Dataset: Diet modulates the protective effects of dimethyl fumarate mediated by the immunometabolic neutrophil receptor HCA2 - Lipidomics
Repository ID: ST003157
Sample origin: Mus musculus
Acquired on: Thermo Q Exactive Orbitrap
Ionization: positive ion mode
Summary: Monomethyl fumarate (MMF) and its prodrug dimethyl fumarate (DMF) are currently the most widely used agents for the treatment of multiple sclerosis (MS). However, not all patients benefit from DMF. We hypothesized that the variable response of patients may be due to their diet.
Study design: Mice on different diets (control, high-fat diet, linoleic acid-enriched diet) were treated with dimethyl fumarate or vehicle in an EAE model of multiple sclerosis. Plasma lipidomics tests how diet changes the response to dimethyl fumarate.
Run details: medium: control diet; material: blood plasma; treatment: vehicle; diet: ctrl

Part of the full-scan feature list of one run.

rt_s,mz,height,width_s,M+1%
204,540.362,1.1e7,13,27
204,674.439,6.9e6,14,100
204,689.115,6.4e6,18,95
204,703.790,5.4e6,16,97
204,718.465,3.8e6,15,118
204,980.629,3.5e6,18,103
204,1053.679,3.0e6,15,45
204,1091.695,2.3e6,13,55
204,857.555,1.6e6,21,-
204,562.344,1.5e6,11,-
204,870.522,1.5e6,11,113
204,880.072,1.5e6,14,-
204,763.160,1.5e6,13,-
204,1024.656,1.4e6,14,175
204,892.534,1.2e6,8,129
204,839.995,1.1e6,16,-
204,612.320,9.8e5,11,-
204,862.008,7.7e5,11,-
204,590.377,7.3e5,14,-
207,645.089,8.1e6,19,102
207,659.764,7.9e6,16,99
207,936.604,7.4e6,19,96
207,958.617,4.4e6,19,128
207,826.495,1.8e6,14,99
207,817.982,1.6e6,14,49
207,848.509,1.5e6,14,34
207,804.984,1.4e6,14,-
207,598.383,1.4e6,17,-
207,813.532,1.1e6,14,78
207,586.324,9.4e5,11,-
207,928.593,6.7e5,11,-
207,907.080,4.6e5,14,-
210,914.590,9.2e6,17,95
210,630.414,7.9e6,17,96
210,570.349,7.5e6,14,32
210,480.341,6.0e6,11,31
210,862.051,1.3e6,22,116
210,511.276,1.2e6,11,-
210,835.544,1.2e6,17,100
210,773.956,1.1e6,14,61
210,782.469,1.1e6,14,-
210,906.579,9.8e5,11,-
210,374.300,8.9e5,11,-
210,352.318,8.6e5,11,-
210,502.323,6.9e5,14,-
210,805.486,6.4e5,11,-
213,892.578,1.2e7,20,103
213,615.738,8.1e6,17,93
213,601.063,4.0e6,17,129
213,840.039,1.7e6,14,36
213,884.064,1.4e6,14,34
213,679.413,1.3e6,11,-
213,751.943,8.9e5,14,69
213,791.518,8.8e5,14,92
213,695.387,7.7e5,11,-
213,610.063,5.8e5,14,-
213,1282.750,5.6e5,11,-
213,747.492,5.2e5,14,66
215,804.526,9.8e6,17,86
215,586.388,2.9e6,17,105
215,571.712,2.0e6,11,101
215,818.025,2.0e6,17,67
215,445.266,1.6e6,11,-
215,769.505,8.2e5,14,57
215,1111.503,6.9e5,19,86
215,1238.724,5.7e5,11,-
215,1137.517,5.4e5,14,105
215,520.316,3.4e5,17,-
215,1133.484,3.3e5,14,-
215,725.512,2.6e5,14,-
215,483.245,2.2e5,19,-
218,782.513,7.5e6,17,79
218,473.261,4.4e6,14,27
218,1125.517,2.8e6,11,63
218,492.341,2.2e6,14,22
218,796.013,1.8e6,17,57
218,548.308,1.7e6,14,36
218,774.000,1.1e6,19,88
218,438.295,9.0e5,11,-
218,1147.499,8.6e5,11,-
218,1097.523,8.6e5,11,-
218,542.318,7.8e5,28,-
218,600.321,6.7e5,14,-
218,632.167,6.6e5,26,36
218,557.037,6.4e5,14,66
218,1194.698,4.1e5,17,-
221,676.230,4.7e6,21,48
221,760.501,3.9e6,17,89
221,738.487,2.5e6,17,75
221,614.177,2.2e6,21,43
221,657.199,1.3e6,21,37
221,1231.340,1.0e6,17,76
221,751.987,7.5e5,22,54
221,698.212,6.3e5,21,44
221,656.165,6.2e5,14,-
221,706.142,5.6e5,11,-
221,1150.670,4.3e5,22,-
221,468.306,4.1e5,17,-
221,674.235,3.5e5,11,-
221,1248.337,3.1e5,17,60
221,596.365,3.0e5,14,-
221,678.147,2.9e5,11,-
224,536.368,1.0e7,13,33
224,530.355,2.5e6,11,37
224,558.350,2.0e6,11,32
224,601.331,1.5e6,11,-
224,716.475,1.5e6,17,67
224,684.160,1.2e6,17,39
224,694.462,9.7e5,14,81
224,471.282,8.4e5,11,-
224,556.393,5.9e5,11,-
224,499.276,4.0e5,11,-
224,631.160,3.9e5,21,-
224,1106.647,3.9e5,11,-
224,729.975,3.3e5,17,-
224,870.885,3.0e5,14,-
224,1062.621,2.5e5,14,-
226,554.172,6.2e6,8,46
226,371.099,5.7e6,10,-
226,355.067,2.2e6,8,-
226,299.256,5.4e5,13,-
226,900.235,3.7e5,22,-
229,428.370,3.6e6,12,28
229,574.383,1.4e6,16,-
232,1139.534,9.9e6,14,68
232,1161.516,4.2e6,9,64
232,650.435,3.0e6,11,49
232,563.327,3.0e6,25,-
232,1041.679,1.9e6,17,-
232,1019.698,1.8e6,24,-
232,256.298,4.4e5,27,-
232,944.597,3.1e5,27,-
234,600.399,2.4e6,8,-
234,615.340,1.0e6,11,-
236,1137.698,7.3e6,21,61
236,1127.667,1.1e6,8,-
237,1103.704,3.4e6,12,98
237,808.531,3.0e6,19,-
239,524.410,1.3e7,14,31
239,1571.090,9.6e6,8,94
239,1058.719,3.8e6,14,65
239,1661.056,2.5e6,14,83
239,341.302,2.2e6,24,-
239,524.501,2.0e6,16,-
239,1059.221,1.8e6,10,139
239,261.929,1.7e6,8,-
239,1067.699,1.3e6,14,-
241,1085.684,6.4e6,10,59
241,1020.701,1.3e6,17,-
243,808.030,5.0e6,19,31
243,1365.385,3.6e6,10,170
243,1006.688,2.3e6,9,-
246,1095.727,5.9e6,9,48
248,562.323,9.4e6,25,-
248,572.365,8.0e6,10,40
248,614.337,4.2e6,10,36
248,504.302,1.5e6,7,-
248,513.293,1.2e6,7,-
250,518.319,1.1e6,10,-
250,696.456,8.8e5,6,-
250,544.336,8.3e5,10,-
250,465.232,7.2e5,6,-
250,718.438,6.0e5,6,-
250,676.232,5.5e5,6,-
250,338.340,4.8e5,12,-
250,828.600,4.7e5,5,-
250,459.245,4.0e5,6,-
250,256.299,3.6e5,43,-
251,576.399,2.0e6,15,26
251,598.381,7.2e5,6,-
251,386.323,3.9e5,4,-
251,696.521,3.5e5,8,-
251,542.319,3.4e5,8,-
251,529.396,2.1e5,6,-
253,408.306,3.1e6,8,24
253,793.623,2.3e6,7,45
253,771.642,1.8e6,5,40
253,362.301,9.3e5,7,27
253,266.171,9.1e5,8,-
253,406.290,8.9e5,7,24
253,250.176,4.3e5,8,-
253,406.328,3.3e5,35,28
253,601.435,3.2e5,5,-
255,424.280,1.5e6,8,21
255,366.217,6.1e5,6,-
255,371.099,3.0e5,9,-
255,355.068,2.6e5,8,-
255,579.423,2.1e5,8,-
256,628.192,3.6e6,9,54
256,1194.896,2.2e5,8,80
256,557.411,2.1e5,6,-
256,606.465,2.1e5,9,63
258,508.375,1.2e6,10,29
258,585.268,1.1e6,9,35
258,299.137,3.0e5,8,-
258,607.250,2.6e5,8,55
258,535.398,2.5e5,6,50
258,1052.763,2.3e5,6,-
258,651.214,2.1e5,8,-
258,629.230,2.1e5,8,-
259,1008.737,2.4e5,7,59
259,440.291,2.3e5,9,-
261,964.711,3.1e5,11,56
262,560.366,6.2e6,11,30
262,501.293,1.4e6,11,24
262,532.372,8.5e5,11,31
262,576.340,3.8e5,9,29
262,473.299,3.6e5,10,25
264,510.390,7.6e6,10,28
264,511.293,9.9e5,8,27
264,520.374,7.8e5,10,32
264,466.328,5.9e5,8,25
264,920.685,4.2e5,8,53
264,602.416,2.8e5,11,43
265,793.625,5.4e6,7,51
265,771.643,2.9e6,7,45
265,431.383,1.6e6,7,23
265,710.196,1.2e6,9,59
265,362.301,1.1e6,10,24
265,489.311,1.1e6,8,32
265,896.611,8.4e5,7,63
265,266.172,7.7e5,10,16
265,536.406,4.6e5,10,39
265,250.177,4.3e5,10,-
265,564.401,4.1e5,13,37
265,876.660,3.9e5,9,49
265,874.629,2.5e5,7,-
265,334.307,2.5e5,10,-
267,832.633,4.8e5,9,40
267,1047.682,3.5e5,7,54
269,678.469,1.1e6,12,41
269,508.411,2.5e5,12,24
269,468.344,2.3e5,10,-
269,664.509,2.3e5,9,54
269,584.427,2.3e5,9,39
271,788.609,5.2e5,9,44
273,744.582,4.5e5,10,43
274,672.459,3.7e5,14,40
274,562.422,3.5e5,16,31
274,456.404,3.5e5,11,26
274,503.328,2.1e5,13,33
275,700.556,3.6e5,10,42
275,328.230,2.4e5,8,-
279,656.530,3.1e5,10,42
280,615.458,1.8e6,8,36
280,727.500,1.2e6,10,35
280,560.368,1.2e6,10,28
280,698.474,8.4e5,10,47
280,637.441,7.5e5,8,-
280,694.441,7.2e5,8,42
280,705.518,6.4e5,10,38
280,955.589,6.3e5,10,65
280,562.326,2.8e5,11,-
280,614.339,2.6e5,11,-
280,389.973,2.4e5,157,-
280,554.415,2.4e5,8,39
280,684.395,2.4e5,16,-
280,584.404,2.1e5,5,-
282,546.352,6.1e6,9,30
282,518.321,1.5e6,11,27
282,487.278,1.5e6,9,22
282,720.456,1.4e6,8,43
282,1029.674,1.4e6,11,69
282,950.635,9.0e5,10,66
282,544.338,6.5e5,11,37
282,542.321,6.1e5,11,30
282,455.333,5.2e5,8,-
282,459.247,4.7e5,11,-
282,453.318,3.0e5,11,-
282,1051.656,2.9e5,11,60
282,532.373,2.9e5,11,-
282,339.153,2.4e5,11,-
282,612.504,2.2e5,9,-
282,633.469,2.1e5,11,-
282,566.321,2.1e5,11,-
287,600.399,4.3e6,10,30
287,790.558,7.1e5,13,55
287,812.540,4.4e5,15,43
287,541.325,4.1e5,10,-
287,838.558,3.3e5,11,46
287,782.567,2.8e5,15,46
287,725.519,2.5e5,14,45
287,703.506,2.4e5,8,76
288,578.417,5.9e6,8,35
288,515.310,2.4e6,10,26
288,590.357,8.3e5,10,33
288,310.309,8.1e5,7,-
288,534.391,5.9e5,7,28
288,642.370,5.6e5,7,27
288,788.543,5.0e5,20,49
288,332.291,3.3e5,7,-
288,810.525,3.0e5,11,39
288,875.557,2.1e5,43,-
290,702.212,6.6e5,8,67
290,818.589,3.7e5,10,50
290,840.572,2.8e5,8,56
290,681.494,2.8e5,9,79
290,524.451,2.5e5,6,-
292,413.265,4.7e5,9,30
292,379.281,2.8e5,9,-
292,659.480,2.6e5,9,75
295,637.467,3.4e5,12,66
296,393.296,1.9e6,8,24
296,615.454,4.5e5,8,61
297,593.441,5.0e5,11,69
297,1168.848,2.3e5,10,66
297,401.340,2.2e5,8,-
299,604.432,1.5e6,11,36
299,1011.614,5.8e5,10,68
299,1027.590,2.8e5,10,56
299,336.325,2.4e5,9,-
301,999.575,1.2e6,8,65
301,473.317,1.0e6,8,31
301,1006.661,5.7e5,10,64
301,1067.563,4.5e5,7,70
301,571.428,4.3e5,11,61
301,495.299,3.9e5,8,-
301,368.424,3.8e5,12,28
301,1124.822,3.6e5,11,54
301,511.375,2.2e5,14,-
301,814.558,2.2e5,26,49
301,1031.692,2.1e5,11,61
302,552.308,8.3e5,11,32
302,511.281,8.2e5,11,29
302,579.269,7.2e5,11,30
302,647.257,6.8e5,11,33
302,369.350,5.6e5,8,29
302,715.244,2.7e5,11,-
302,1135.550,2.2e5,7,-
304,1080.797,5.7e5,8,61
304,549.415,5.5e5,8,63
304,798.563,4.2e5,14,50
304,631.163,3.5e5,11,41
304,979.627,2.4e5,52,-
304,484.378,2.3e5,8,-
304,1035.666,2.2e5,44,-
304,919.582,2.2e5,21,47
304,990.634,2.0e5,49,-
304,897.566,2.0e5,30,69
306,1036.771,6.9e5,9,54
306,527.402,4.5e5,7,60
306,489.312,3.3e5,9,-
306,1024.660,2.8e5,47,-
306,871.551,2.2e5,29,-
310,992.745,6.2e5,10,59
310,505.389,3.0e5,8,-
311,968.622,2.3e5,50,-
313,948.719,7.4e5,10,51
314,934.640,4.9e6,9,63
314,955.569,4.6e6,9,60
314,939.595,4.1e6,9,61
314,536.407,4.2e5,12,34
314,756.553,2.5e5,10,45
314,1023.905,2.1e5,46,104
316,904.693,8.5e5,8,52
316,958.369,3.4e5,43,-
316,1024.157,2.5e5,47,-
316,642.210,2.3e5,9,63
317,1035.163,2.1e5,41,-
318,860.667,8.4e5,9,52
318,592.433,4.5e5,12,-
318,1002.144,3.2e5,46,-
318,1013.401,2.4e5,46,-
320,566.418,1.0e6,13,33
320,564.438,9.1e5,13,31
320,1001.893,2.3e5,43,-
320,1046.925,2.2e5,40,-
322,1035.919,2.4e5,40,88
322,494.360,2.2e5,10,-
324,538.423,3.1e6,12,32
324,816.641,6.3e5,10,47
324,560.405,4.0e5,12,33
324,990.886,2.9e5,38,99
324,924.848,2.9e5,42,-
325,1013.907,4.4e5,26,78
325,958.623,4.2e5,57,-
325,1025.164,4.0e5,29,-
325,1014.158,3.9e5,32,-
325,980.131,3.8e5,47,99
325,969.124,3.6e5,44,-
325,957.866,3.5e5,43,-
325,1003.402,3.5e5,32,-
325,1024.913,3.1e5,40,99
325,1036.171,2.9e5,26,65
325,1002.394,2.8e5,44,-
325,1012.899,2.4e5,43,-
325,424.320,2.3e5,6,-
325,1047.177,2.2e5,37,-
326,772.615,6.2e5,8,45
326,1002.655,4.0e5,90,109
326,947.112,3.3e5,47,-
326,946.860,3.3e5,44,91
326,968.873,3.3e5,47,99
326,1014.660,2.4e5,29,-
328,991.137,3.5e5,46,108
328,914.092,2.5e5,45,-
330,700.491,3.5e5,10,45
330,510.452,2.9e5,11,32
330,979.880,2.8e5,52,110
330,496.376,2.6e5,8,-
